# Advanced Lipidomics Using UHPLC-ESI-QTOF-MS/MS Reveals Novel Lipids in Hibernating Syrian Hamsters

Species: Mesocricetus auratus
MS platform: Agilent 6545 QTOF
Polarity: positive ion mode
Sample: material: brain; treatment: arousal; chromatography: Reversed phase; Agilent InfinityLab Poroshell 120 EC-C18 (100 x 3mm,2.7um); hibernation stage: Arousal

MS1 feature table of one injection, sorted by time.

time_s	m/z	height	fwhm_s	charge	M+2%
705	645.497	7.5e2	59	-	-
706	647.501	4.5e3	4	1	-
706	798.602	4.2e3	6	1	-
706	698.255	3.9e3	4	-	-
706	850.570	3.1e3	6	1	-
706	388.394	2.8e3	426	-	-
706	557.447	1.7e3	107	-	-
706	242.284	1.4e3	52	-	-
706	625.518	1.2e3	4	-	-
706	357.147	1.2e3	14	-	-
706	131.162	1.1e3	34	-	-
706	862.554	1.0e3	13	-	-
706	241.039	9.4e2	11	-	-
706	488.394	8.7e2	20	-	-
706	608.387	8.6e2	13	-	-
707	768.589	1.7e3	6	-	-
707	821.654	1.5e3	4	-	-
707	421.361	1.1e3	47	-	-
707	910.547	1.1e3	15	-	-
707	552.484	1.1e3	9	-	-
707	547.400	1.1e3	21	-	-
707	640.537	1.1e3	10	-	-
707	732.548	9.8e2	25	-	-
708	746.605	4.4e3	5	1	-
708	570.457	4.1e3	425	-	-
708	906.556	3.6e3	4	1	-
708	689.491	3.5e3	4	-	-
708	569.433	3.5e3	4	-	-
708	531.476	2.6e3	5	-	-
708	770.646	1.6e3	4	-	-
708	186.995	1.3e3	14	-	-
708	464.430	1.3e3	15	-	-
708	371.163	1.2e3	26	-	-
708	571.430	1.2e3	35	-	-
708	623.569	1.0e3	10	-	-
708	234.185	9.8e2	14	-	-
709	468.389	4.4e3	462	-	-
709	531.408	3.1e3	23	-	-
709	447.346	3.0e3	28	1	-
709	439.382	2.5e3	97	-	-
